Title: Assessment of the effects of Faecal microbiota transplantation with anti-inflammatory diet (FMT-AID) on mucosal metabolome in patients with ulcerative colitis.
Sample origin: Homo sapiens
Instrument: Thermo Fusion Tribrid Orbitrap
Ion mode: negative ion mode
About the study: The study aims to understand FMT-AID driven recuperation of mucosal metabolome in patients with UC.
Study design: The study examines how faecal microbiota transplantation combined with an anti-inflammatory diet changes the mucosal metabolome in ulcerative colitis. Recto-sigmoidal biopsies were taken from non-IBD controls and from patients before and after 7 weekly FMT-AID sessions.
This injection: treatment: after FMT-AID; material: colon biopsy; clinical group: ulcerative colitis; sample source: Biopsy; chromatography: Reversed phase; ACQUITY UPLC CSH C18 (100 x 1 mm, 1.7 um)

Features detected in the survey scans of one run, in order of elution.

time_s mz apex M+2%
127 487.1335 2.8e4 -
127 393.9423 2.7e4 -
127 329.0222 2.6e4 -
127 363.0220 2.6e4 -
127 409.0278 2.5e4 -
127 390.9941 2.0e4 -
127 594.1808 2.0e4 -
127 350.0660 2.0e4 -
127 303.0189 1.8e4 -
127 72.2675 1.5e4 -
127 145.0143 1.5e4 -
127 67.9612 1.4e4 -
127 277.0682 1.3e4 -
129 342.9883 1.4e5 -
129 327.0245 8.8e4 -
129 289.0781 7.4e4 -
129 188.0566 7.4e4 -
129 269.0593 7.4e4 -
129 455.9736 5.6e4 -
129 344.9884 4.8e4 -
129 404.9761 4.7e4 -
129 437.9683 4.5e4 -
129 332.0554 2.6e4 -
129 317.0632 2.6e4 -
129 385.9907 2.3e4 -
129 347.0273 2.3e4 -
129 166.0180 2.2e4 -
129 98.9391 2.1e4 -
129 357.0439 2.1e4 -
129 363.0126 2.0e4 -
129 268.0635 1.8e4 -
129 445.9446 1.8e4 -
129 371.9912 1.7e4 -
129 373.0212 1.3e4 -
131 379.0383 1.3e5 -
131 243.0569 9.8e4 -
131 377.9570 9.5e4 -
131 370.9757 7.7e4 -
131 289.0609 7.5e4 -
131 369.0092 2.7e4 -
131 325.9855 2.2e4 -
131 394.9473 2.0e4 -
131 142.9289 2.0e4 -
131 396.0282 1.9e4 -
131 410.9757 1.7e4 -
131 476.0834 1.3e4 -
133 541.0628 2.8e4 -
133 490.0658 1.9e4 -
133 259.9342 1.6e4 -
135 473.0752 1.9e5 -
135 185.9627 2.8e4 -
135 247.9631 2.1e4 -
136 318.0774 1.8e4 -
136 283.9752 1.4e4 -
136 104.9281 1.4e4 -
138 374.1216 9.4e4 -
138 491.1949 9.3e4 -
138 171.0276 3.6e4 -
138 265.9894 3.3e4 -
138 271.0578 3.2e4 -
138 177.0214 2.2e4 -
138 293.0084 2.0e4 -
138 355.0760 1.6e4 -
138 333.0526 1.5e4 -
138 226.9278 1.4e4 -
138 132.9463 1.2e4 -
140 276.0182 2.3e5 46
140 360.0999 2.1e5 -
140 363.1081 1.5e5 35
140 412.0620 1.2e5 -
140 213.0101 8.3e4 -
140 474.0930 6.9e4 -
140 336.0611 6.7e4 -
140 152.9863 5.1e4 -
140 317.0215 4.9e4 -
140 428.0874 4.2e4 -
140 280.0141 4.0e4 -
140 423.0957 3.8e4 -
140 112.9991 3.6e4 -
140 260.0459 3.5e4 -
140 432.0304 3.2e4 -
140 316.1099 2.9e4 -
140 508.1849 2.6e4 -
140 103.0037 2.4e4 -
140 305.0213 2.4e4 -
140 414.9288 2.2e4 -
140 396.0767 2.2e4 -
140 522.9963 2.2e4 -
140 350.0714 2.2e4 -
140 368.9928 2.2e4 -
140 377.0902 2.2e4 -
140 476.1111 2.1e4 -
140 175.0613 1.9e4 -
140 284.0263 1.8e4 -
140 534.1168 1.7e4 -
140 319.0207 1.6e4 -
140 295.0087 1.5e4 -
140 162.0772 1.4e4 -
140 361.1084 1.2e4 -
140 266.9786 1.2e4 -
